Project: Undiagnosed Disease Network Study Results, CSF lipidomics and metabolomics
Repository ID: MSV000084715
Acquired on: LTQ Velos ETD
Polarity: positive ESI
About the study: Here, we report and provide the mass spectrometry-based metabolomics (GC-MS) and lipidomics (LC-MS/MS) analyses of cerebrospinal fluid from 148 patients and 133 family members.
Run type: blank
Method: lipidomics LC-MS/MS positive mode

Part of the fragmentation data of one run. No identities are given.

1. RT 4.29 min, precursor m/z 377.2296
125.029 6 / 158.125 7 / 195.174 8 / 213.163 9 / 235.161 7 / 261.154 6 / 282.115 6 / 289.210 15 /
317.165 27 / 319.249 17 / 321.170 10 / 331.291 18 / 333.179 9 / 341.186 16 / 342.213 12 / 349.373 6 /
359.258 100 / 360.274 29

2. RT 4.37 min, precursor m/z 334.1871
97.034 45 / 99.050 27 / 101.036 39 / 109.140 23 / 111.119 13 / 113.113 31 / 115.061 29 / 123.110 21 /
149.125 21 / 155.171 14 / 157.145 14 / 167.133 24 / 169.138 38 / 171.147 49 / 203.868 14 / 299.097 21 /
316.244 42 / 317.143 100

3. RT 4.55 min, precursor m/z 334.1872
99.058 21 / 109.034 20 / 113.021 30 / 115.115 38 / 123.105 17 / 131.159 13 / 141.125 12 / 149.093 27 /
157.060 15 / 167.130 25 / 169.109 34 / 171.060 32 / 204.166 8 / 257.231 19 / 271.264 10 / 299.049 12 /
316.339 48 / 317.131 100

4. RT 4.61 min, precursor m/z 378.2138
97.065 79 / 99.044 100 / 101.060 62 / 115.075 59 / 119.846 29 / 123.081 43 / 131.071 31 / 142.099 26 /
152.074 26 / 161.808 25 / 197.850 23 / 260.847 23 / 275.204 23 / 307.168 33 / 318.015 28 / 335.364 28 /
360.217 25 / 360.261 38

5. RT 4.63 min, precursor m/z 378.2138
97.129 10 / 99.020 16 / 113.084 9 / 115.116 8 / 123.104 10 / 141.182 7 / 142.163 5 / 155.135 5 /
157.153 8 / 248.271 14 / 290.149 5 / 301.149 5 / 318.183 8 / 332.279 8 / 343.254 13 / 360.265 42 /
361.242 33 / 378.219 100

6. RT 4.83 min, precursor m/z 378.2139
99.123 34 / 113.077 32 / 121.146 8 / 141.069 16 / 157.129 17 / 164.175 9 / 169.163 10 / 180.993 11 /
193.146 10 / 231.109 10 / 248.269 15 / 315.194 12 / 318.029 31 / 332.182 8 / 337.196 9 / 343.220 19 /
360.229 100 / 361.138 64

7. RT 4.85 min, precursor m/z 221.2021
109.132 9 / 111.069 7 / 123.144 9 / 133.107 7 / 137.071 6 / 149.082 7 / 151.148 5 / 161.183 16 /
163.167 13 / 165.071 18 / 175.058 27 / 177.225 4 / 179.124 18 / 193.182 14 / 203.133 100 / 204.259 12

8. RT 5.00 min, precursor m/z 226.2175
95.005 4 / 100.084 49 / 114.140 4 / 122.111 8 / 127.143 6 / 141.082 24 / 150.172 19 / 154.146 7 /
155.176 3 / 166.173 47 / 167.186 100 / 169.217 15 / 180.213 10 / 184.126 8 / 190.207 6 / 191.163 4 /
208.131 71 / 209.256 38

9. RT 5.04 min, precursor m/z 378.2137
98.985 40 / 101.114 18 / 111.099 24 / 113.088 41 / 115.014 48 / 123.091 26 / 141.098 35 / 151.074 18 /
157.085 16 / 248.203 27 / 293.176 14 / 318.252 20 / 334.230 20 / 337.075 18 / 343.167 29 / 355.100 16 /
360.133 84 / 361.092 100

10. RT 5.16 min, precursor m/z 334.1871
97.055 38 / 99.051 26 / 101.053 35 / 109.148 22 / 111.120 15 / 113.055 33 / 115.117 30 / 123.029 13 /
149.043 15 / 155.141 12 / 157.157 17 / 166.961 28 / 169.068 41 / 171.165 33 / 257.145 16 / 299.131 19 /
316.246 45 / 317.172 100

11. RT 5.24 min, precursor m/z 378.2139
97.104 25 / 99.130 46 / 101.141 22 / 111.142 32 / 113.013 42 / 115.122 34 / 123.156 28 / 141.106 17 /
157.136 31 / 248.280 44 / 304.190 12 / 318.137 24 / 320.240 16 / 342.680 10 / 343.304 15 / 360.218 100 /
361.134 70 / 363.172 10

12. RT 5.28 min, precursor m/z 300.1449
167.193 5 / 212.106 7 / 239.196 5 / 240.261 11 / 241.128 10 / 264.290 10 / 265.280 5 / 282.242 37 /
283.176 100

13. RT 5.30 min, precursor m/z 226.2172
100.129 94 / 128.135 6 / 137.032 4 / 138.162 7 / 141.143 82 / 150.184 33 / 151.984 6 / 155.100 10 /
166.141 44 / 168.208 15 / 169.203 27 / 181.199 5 / 182.231 8 / 184.192 8 / 185.133 4 / 190.173 7 /
208.164 100 / 209.236 32

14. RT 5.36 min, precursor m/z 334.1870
109.092 22 / 113.083 25 / 123.143 11 / 131.089 11 / 139.163 8 / 141.115 10 / 149.153 22 / 155.066 15 /
157.180 12 / 167.108 15 / 169.119 36 / 171.112 39 / 204.186 10 / 267.300 8 / 271.282 7 / 299.229 23 /
316.283 27 / 317.214 100

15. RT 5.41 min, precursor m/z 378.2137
97.065 68 / 99.044 100 / 106.930 30 / 111.080 46 / 115.076 42 / 121.100 30 / 122.886 29 / 123.081 52 /
141.092 40 / 184.883 31 / 273.925 30 / 303.326 28 / 346.130 35 / 349.095 28 / 351.853 33 / 353.745 34 /
360.219 49 / 360.276 33

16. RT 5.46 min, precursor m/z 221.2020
111.135 13 / 126.979 3 / 135.149 3 / 149.116 3 / 161.187 21 / 162.025 2 / 163.108 21 / 165.212 4 /
177.216 6 / 178.135 4 / 189.229 2 / 193.157 7 / 203.145 100 / 204.151 5

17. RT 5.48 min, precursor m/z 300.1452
240.051 16 / 241.118 7 / 242.195 4 / 254.317 8 / 257.952 7 / 264.241 9 / 265.231 10 / 282.279 38 /
283.269 100

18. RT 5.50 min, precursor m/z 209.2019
121.036 6 / 123.122 1 / 135.115 9 / 137.137 2 / 139.167 9 / 149.024 24 / 151.047 11 / 153.175 8 /
163.179 13 / 165.128 3 / 167.099 28 / 173.185 3 / 177.106 5 / 181.157 7 / 182.210 20 / 191.082 100 /
192.104 9

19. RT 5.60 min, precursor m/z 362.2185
97.119 7 / 99.058 14 / 101.070 7 / 111.098 5 / 113.030 11 / 123.124 8 / 157.021 12 / 170.924 4 /
232.188 4 / 260.187 5 / 285.128 4 / 302.235 5 / 303.122 5 / 304.218 4 / 327.230 20 / 344.155 25 /
345.133 100 / 362.222 31

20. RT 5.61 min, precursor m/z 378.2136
97.065 80 / 99.044 89 / 108.869 32 / 113.059 54 / 115.076 100 / 123.081 66 / 123.953 31 / 129.062 35 /
141.092 60 / 143.174 39 / 157.086 61 / 262.735 33 / 360.219 37

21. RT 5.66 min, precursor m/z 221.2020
109.124 9 / 111.050 9 / 113.151 8 / 121.150 4 / 125.135 4 / 127.145 3 / 133.137 7 / 135.111 4 /
143.030 5 / 159.146 4 / 161.099 24 / 165.110 12 / 175.196 30 / 179.162 4 / 185.069 4 / 189.144 6 /
193.218 13 / 203.171 100

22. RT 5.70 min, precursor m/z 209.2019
83.091 3 / 113.130 8 / 121.160 3 / 123.099 5 / 124.154 7 / 133.151 3 / 137.173 2 / 139.086 18 /
149.127 30 / 151.191 17 / 153.174 10 / 163.089 8 / 167.128 32 / 173.177 5 / 177.217 6 / 181.177 10 /
191.129 100 / 192.248 10

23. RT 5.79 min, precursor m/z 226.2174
100.104 19 / 114.083 1 / 123.162 2 / 127.115 1 / 138.074 1 / 141.111 10 / 155.118 1 / 166.107 8 /
167.154 17 / 169.062 1 / 180.106 2 / 184.189 1 / 185.162 1 / 194.201 1 / 196.078 1 / 208.209 13 /
209.188 4 / 226.214 100

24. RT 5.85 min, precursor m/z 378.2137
99.045 27 / 101.081 17 / 111.104 23 / 113.136 28 / 115.142 30 / 123.156 27 / 141.121 10 / 142.027 9 /
155.165 18 / 157.155 27 / 231.146 10 / 243.144 9 / 248.124 20 / 318.230 25 / 336.402 9 / 343.221 22 /
360.133 100 / 361.169 97

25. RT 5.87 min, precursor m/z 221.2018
113.053 7 / 121.139 3 / 123.138 9 / 125.144 6 / 133.110 5 / 135.135 2 / 135.983 3 / 137.164 4 /
139.118 3 / 159.146 3 / 161.152 26 / 164.171 3 / 165.143 13 / 175.191 20 / 179.210 15 / 192.999 19 /
203.094 100 / 204.175 9

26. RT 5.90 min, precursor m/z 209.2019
110.127 2 / 123.141 3 / 124.146 9 / 133.101 5 / 139.081 16 / 139.989 1 / 141.075 1 / 149.134 33 /
152.183 15 / 153.148 13 / 165.136 5 / 167.185 39 / 177.082 2 / 182.233 29 / 191.151 100 / 192.147 6

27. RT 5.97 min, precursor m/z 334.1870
97.047 37 / 99.112 19 / 101.102 34 / 109.116 14 / 111.129 17 / 113.136 21 / 115.116 23 / 123.131 16 /
141.171 12 / 149.013 22 / 155.172 14 / 157.172 18 / 169.069 30 / 171.187 40 / 271.199 11 / 299.231 22 /
316.344 30 / 317.196 100

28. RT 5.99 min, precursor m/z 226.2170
86.122 81 / 136.160 5 / 140.049 3 / 141.183 47 / 145.016 3 / 150.186 18 / 152.172 7 / 154.890 11 /
166.157 48 / 167.162 100 / 169.168 7 / 183.223 3 / 184.210 6 / 193.165 4 / 198.195 3 / 208.177 62 /
209.220 14

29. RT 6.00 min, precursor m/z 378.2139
94.921 29 / 97.065 80 / 98.950 28 / 99.044 100 / 101.060 57 / 101.993 29 / 111.044 34 / 113.060 62 /
115.076 32 / 123.081 46 / 155.858 31 / 164.881 29 / 262.047 36 / 360.226 42

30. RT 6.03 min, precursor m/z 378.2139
101.134 16 / 111.131 15 / 113.140 20 / 115.096 25 / 123.019 23 / 137.184 10 / 139.130 9 / 141.183 22 /
157.089 14 / 248.059 16 / 318.171 20 / 319.266 7 / 320.333 9 / 343.079 9 / 355.186 9 / 359.267 7 /
360.311 100 / 361.176 50

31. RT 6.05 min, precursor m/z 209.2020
107.070 3 / 111.036 2 / 113.083 4 / 123.141 4 / 124.168 7 / 125.132 4 / 135.119 3 / 137.175 4 /
139.127 25 / 149.107 33 / 151.081 17 / 163.122 11 / 165.177 4 / 167.181 34 / 177.161 2 / 181.205 6 /
182.206 28 / 191.106 100

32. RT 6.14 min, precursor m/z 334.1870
97.061 48 / 99.042 22 / 101.098 54 / 109.101 19 / 111.152 19 / 113.035 28 / 115.079 31 / 123.060 15 /
141.127 17 / 149.173 33 / 157.130 16 / 167.075 27 / 169.160 45 / 171.060 51 / 274.170 14 / 299.198 16 /
315.966 39 / 317.204 100

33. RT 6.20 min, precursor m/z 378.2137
95.869 29 / 97.065 74 / 99.044 100 / 101.060 36 / 113.060 53 / 115.076 53 / 123.082 56 / 131.071 37 /
231.196 31 / 300.186 30 / 308.084 31 / 319.731 29 / 360.192 47

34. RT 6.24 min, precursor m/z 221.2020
97.092 4 / 109.134 4 / 113.046 6 / 119.148 5 / 122.981 14 / 125.096 6 / 133.064 4 / 135.087 5 /
161.087 19 / 163.170 20 / 165.124 11 / 175.112 13 / 179.125 14 / 180.047 4 / 185.211 5 / 193.200 15 /
203.144 100 / 204.204 19

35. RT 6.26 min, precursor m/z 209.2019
83.110 1 / 113.125 3 / 121.096 3 / 133.108 3 / 137.100 1 / 139.097 9 / 149.094 19 / 151.050 5 /
152.185 12 / 163.205 7 / 165.126 2 / 166.176 2 / 167.098 15 / 173.172 3 / 177.153 2 / 181.153 5 /
191.160 50 / 209.199 100

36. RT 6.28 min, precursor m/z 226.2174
86.122 68 / 100.086 100 / 122.151 5 / 127.119 5 / 138.143 3 / 143.871 3 / 150.189 24 / 152.073 7 /
166.146 47 / 167.205 80 / 168.130 19 / 169.114 7 / 180.110 6 / 184.099 10 / 194.142 4 / 198.137 5 /
208.217 48 / 209.158 19

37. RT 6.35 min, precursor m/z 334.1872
97.010 39 / 99.013 29 / 101.080 45 / 109.095 22 / 111.039 19 / 113.128 41 / 115.117 36 / 123.051 21 /
141.068 15 / 149.166 24 / 157.079 24 / 167.155 28 / 169.029 23 / 171.221 44 / 257.120 17 / 299.204 44 /
316.275 43 / 317.130 100

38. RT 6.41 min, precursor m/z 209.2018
113.137 4 / 121.131 2 / 123.153 2 / 124.169 2 / 135.144 3 / 139.160 9 / 149.061 17 / 151.047 5 /
152.149 10 / 153.151 5 / 163.137 6 / 167.202 13 / 177.136 2 / 181.132 3 / 182.196 15 / 191.172 36 /
192.234 4 / 209.200 100

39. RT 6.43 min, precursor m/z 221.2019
123.136 2 / 125.106 2 / 133.169 1 / 137.133 1 / 159.204 1 / 161.160 5 / 162.152 1 / 163.136 4 /
165.196 2 / 175.204 5 / 177.220 1 / 179.097 4 / 179.947 1 / 193.216 2 / 203.109 14 / 204.040 2 /
221.205 100

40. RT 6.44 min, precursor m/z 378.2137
97.065 57 / 99.044 100 / 101.060 32 / 111.081 32 / 115.076 38 / 123.081 31 / 131.072 43 / 141.091 39 /
180.098 27 / 280.827 24 / 288.032 23 / 323.074 27 / 345.672 28 / 360.285 48

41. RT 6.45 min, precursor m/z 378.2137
101.082 15 / 111.131 17 / 113.069 16 / 115.061 39 / 123.122 21 / 137.100 13 / 141.145 27 / 157.098 19 /
171.137 14 / 248.116 24 / 318.056 29 / 319.277 11 / 320.230 9 / 333.270 13 / 337.185 9 / 343.219 17 /
360.385 100 / 361.250 80

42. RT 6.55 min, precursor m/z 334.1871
97.035 36 / 99.079 17 / 101.122 46 / 109.059 24 / 111.088 18 / 113.078 24 / 115.070 26 / 123.142 16 /
131.068 13 / 149.172 32 / 157.200 20 / 167.176 24 / 169.085 31 / 171.073 36 / 257.154 21 / 299.209 19 /
316.150 43 / 317.136 100

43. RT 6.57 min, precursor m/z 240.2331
100.133 100 / 114.155 3 / 123.156 6 / 140.125 4 / 152.138 7 / 180.149 18 / 182.142 10 / 194.187 7 /
204.151 6 / 212.252 8 / 222.268 45 / 223.211 16

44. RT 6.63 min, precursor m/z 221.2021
109.126 4 / 113.134 8 / 123.156 9 / 135.085 5 / 137.177 8 / 149.173 4 / 151.164 3 / 159.098 8 /
161.199 19 / 163.200 15 / 164.164 5 / 177.105 15 / 179.103 28 / 185.175 4 / 193.212 29 / 194.140 4 /
203.245 100 / 204.235 8

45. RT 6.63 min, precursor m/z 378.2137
91.016 36 / 95.086 48 / 97.065 91 / 99.044 100 / 101.103 36 / 113.060 66 / 115.076 61 / 123.082 45 /
131.070 55 / 141.091 55 / 153.814 37 / 155.107 47 / 162.186 35 / 194.907 41 / 195.167 37 / 249.040 40 /
356.232 35 / 368.747 38

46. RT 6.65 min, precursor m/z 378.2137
97.089 14 / 110.961 11 / 113.132 21 / 115.111 31 / 123.126 14 / 139.170 12 / 141.090 10 / 157.092 23 /
195.111 10 / 247.945 13 / 290.348 9 / 301.119 8 / 318.201 31 / 320.208 9 / 334.347 10 / 343.190 21 /
360.221 100 / 361.198 48

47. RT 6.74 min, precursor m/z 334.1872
97.118 40 / 99.137 17 / 101.052 40 / 109.045 25 / 113.066 29 / 115.123 23 / 123.112 17 / 141.096 20 /
149.049 32 / 155.105 14 / 167.064 27 / 169.063 28 / 171.103 43 / 257.092 13 / 275.121 14 / 299.223 24 /
316.204 44 / 317.123 100

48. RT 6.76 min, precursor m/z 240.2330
100.089 100 / 136.073 8 / 141.168 30 / 155.155 5 / 169.034 4 / 180.151 17 / 181.218 91 / 182.225 11 /
193.183 3 / 194.195 9 / 198.218 5 / 204.134 3 / 212.236 5 / 222.124 39 / 223.139 20

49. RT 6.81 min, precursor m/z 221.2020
113.026 3 / 133.122 3 / 150.096 3 / 161.136 17 / 162.093 3 / 163.134 19 / 165.175 6 / 175.135 16 /
177.112 7 / 179.159 13 / 185.180 4 / 193.148 14 / 203.172 100

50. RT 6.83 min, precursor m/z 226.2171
100.130 100 / 122.138 6 / 136.177 7 / 139.957 5 / 141.099 51 / 144.184 3 / 150.964 5 / 166.217 57 /
167.177 79 / 169.062 5 / 180.215 7 / 184.227 5 / 208.139 52

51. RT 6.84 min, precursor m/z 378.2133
93.860 34 / 97.065 75 / 99.044 100 / 111.081 47 / 113.060 45 / 115.076 72 / 123.081 64 / 134.910 41 /
135.974 40 / 141.092 63 / 142.099 47 / 260.315 42 / 300.691 34 / 360.255 50 / 360.304 42

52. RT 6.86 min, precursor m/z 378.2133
99.070 24 / 109.141 16 / 111.114 21 / 113.013 32 / 115.080 28 / 123.037 20 / 141.003 16 / 157.132 19 /
181.165 14 / 248.257 17 / 318.128 23 / 320.189 27 / 333.199 12 / 342.157 16 / 343.207 27 / 359.432 16 /
360.217 91 / 361.091 100

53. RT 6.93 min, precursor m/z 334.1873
97.061 30 / 99.098 17 / 101.050 46 / 111.091 26 / 113.048 18 / 115.097 27 / 123.099 11 / 127.136 16 /
141.083 13 / 149.072 20 / 157.065 16 / 167.022 24 / 169.059 39 / 171.146 40 / 267.208 12 / 299.198 28 /
316.262 47 / 317.148 100

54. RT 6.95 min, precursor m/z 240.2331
86.099 16 / 100.098 100 / 111.086 4 / 123.110 19 / 124.104 4 / 141.160 23 / 150.179 5 / 154.204 4 /
164.202 15 / 180.121 23 / 181.202 80 / 182.234 11 / 194.232 15 / 198.162 6 / 204.132 5 / 212.226 5 /
222.052 29 / 223.214 15

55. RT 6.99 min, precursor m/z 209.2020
111.110 1 / 113.083 7 / 121.136 3 / 123.151 8 / 124.077 8 / 133.162 2 / 135.160 8 / 137.170 4 /
139.079 24 / 149.062 42 / 151.064 15 / 153.156 6 / 163.173 13 / 165.190 4 / 167.017 29 / 173.159 3 /
191.075 100 / 192.190 15

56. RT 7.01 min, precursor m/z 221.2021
113.153 7 / 133.132 13 / 155.163 5 / 161.177 27 / 162.162 4 / 163.122 27 / 165.174 9 / 179.217 18 /
189.023 5 / 193.211 14 / 203.238 100 / 204.260 9 / 219.258 5

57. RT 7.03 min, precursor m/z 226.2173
86.113 90 / 100.105 100 / 122.122 5 / 123.072 26 / 136.147 7 / 141.127 50 / 152.150 6 / 155.134 6 /
165.180 5 / 166.102 53 / 169.110 5 / 180.217 5 / 208.176 59 / 209.138 15

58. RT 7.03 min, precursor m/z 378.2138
97.065 100 / 99.044 86 / 101.060 42 / 113.060 53 / 113.874 32 / 122.053 38 / 123.081 72 / 200.834 39 /
206.851 43 / 280.058 66 / 288.201 34 / 304.263 34 / 344.181 37 / 348.064 36 / 360.122 56

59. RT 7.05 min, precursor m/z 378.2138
99.070 29 / 101.113 14 / 113.135 19 / 123.152 23 / 157.127 12 / 171.181 10 / 192.244 17 / 195.195 15 /
248.196 13 / 315.128 13 / 317.985 17 / 319.212 11 / 320.207 10 / 332.364 14 / 343.228 11 / 359.793 11 /
360.424 100 / 361.263 65

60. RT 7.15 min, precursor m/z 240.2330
100.088 100 / 181.221 72 / 182.164 6 / 183.219 5 / 194.232 11 / 212.261 3 / 222.234 30 / 223.276 21

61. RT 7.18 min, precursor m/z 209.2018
86.122 2 / 94.958 5 / 121.106 2 / 123.083 6 / 133.154 3 / 139.170 32 / 147.092 2 / 149.048 40 /
151.104 12 / 153.185 19 / 165.122 8 / 166.196 6 / 167.076 46 / 173.167 6 / 177.110 5 / 182.221 57 /
191.138 100

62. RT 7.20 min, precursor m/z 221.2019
109.146 7 / 113.077 13 / 123.078 9 / 133.101 5 / 151.156 4 / 161.156 20 / 162.071 4 / 163.172 21 /
164.211 7 / 165.182 6 / 175.219 21 / 177.119 5 / 180.113 5 / 193.191 8 / 203.103 100 / 204.124 10 /
206.194 3

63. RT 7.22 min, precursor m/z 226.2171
86.105 86 / 100.127 100 / 123.161 20 / 127.147 4 / 150.146 36 / 155.198 4 / 166.149 63 / 167.176 88 /
180.208 16 / 184.140 5 / 194.146 5 / 208.143 54

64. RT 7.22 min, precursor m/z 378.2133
90.055 33 / 95.086 36 / 97.065 48 / 99.044 100 / 123.081 67 / 197.961 45 / 200.082 35 / 278.958 38 /
302.962 37 / 360.229 56

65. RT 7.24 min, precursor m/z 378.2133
99.070 30 / 109.140 11 / 113.052 22 / 115.121 36 / 123.110 20 / 124.883 15 / 141.126 24 / 195.204 13 /
196.202 11 / 222.208 11 / 227.087 11 / 318.182 22 / 320.274 22 / 333.322 20 / 342.172 13 / 343.205 15 /
360.244 100 / 361.135 82

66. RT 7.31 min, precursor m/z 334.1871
97.089 31 / 99.129 19 / 101.140 31 / 111.073 12 / 123.141 9 / 141.136 15 / 149.102 16 / 157.167 9 /
167.185 30 / 169.118 26 / 171.156 44 / 187.050 10 / 204.225 12 / 257.184 11 / 271.334 9 / 299.262 14 /
316.311 36 / 317.212 100

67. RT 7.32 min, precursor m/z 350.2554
115.094 12 / 117.073 3 / 133.105 8 / 135.084 4 / 143.089 14 / 144.121 2 / 171.121 100 / 218.158 8 /
350.255 9

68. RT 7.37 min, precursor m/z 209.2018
100.104 14 / 113.077 4 / 121.093 3 / 124.121 9 / 125.104 3 / 135.074 5 / 139.049 31 / 149.041 35 /
151.135 19 / 152.123 16 / 153.090 11 / 163.149 12 / 167.183 35 / 173.139 6 / 177.144 4 / 181.095 3 /
191.091 100 / 192.165 12

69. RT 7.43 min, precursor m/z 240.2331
100.125 16 / 136.101 1 / 140.062 1 / 141.187 5 / 142.063 1 / 152.108 1 / 164.130 3 / 165.035 1 /
169.165 1 / 180.211 4 / 181.204 11 / 182.194 1 / 194.059 1 / 198.207 2 / 212.192 1 / 222.247 7 /
223.217 4 / 240.231 100

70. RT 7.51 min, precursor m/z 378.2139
97.065 41 / 99.044 100 / 111.081 44 / 113.060 43 / 113.135 30 / 115.076 39 / 123.081 62 / 132.888 31 /
162.076 31 / 231.067 33 / 232.129 32 / 253.306 34 / 265.738 27 / 360.108 48 / 360.204 28 / 360.291 40 /
363.076 31

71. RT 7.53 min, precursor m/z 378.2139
97.124 16 / 99.050 41 / 101.085 11 / 115.078 31 / 123.104 27 / 157.138 24 / 165.137 16 / 195.198 20 /
248.103 35 / 293.200 21 / 317.962 30 / 319.146 27 / 320.238 16 / 334.331 13 / 342.143 36 / 343.234 28 /
360.262 100 / 361.240 98

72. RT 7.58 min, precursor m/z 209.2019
95.103 4 / 109.150 2 / 123.120 4 / 135.135 11 / 138.163 2 / 139.185 30 / 149.051 35 / 151.151 13 /
152.159 32 / 153.142 12 / 163.170 7 / 166.167 6 / 167.185 41 / 177.151 4 / 181.210 6 / 182.222 61 /
191.116 100 / 192.214 20

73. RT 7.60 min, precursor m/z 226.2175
86.084 95 / 100.120 88 / 111.146 3 / 127.124 6 / 128.127 3 / 136.180 5 / 141.115 58 / 152.173 9 /
154.170 4 / 155.195 3 / 166.216 80 / 167.157 100 / 170.201 4 / 184.201 11 / 190.163 5 / 193.174 3 /
208.133 46 / 209.175 18

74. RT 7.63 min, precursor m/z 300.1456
239.821 12 / 241.149 10 / 242.216 9 / 254.290 8 / 265.147 4 / 282.092 45 / 283.118 100
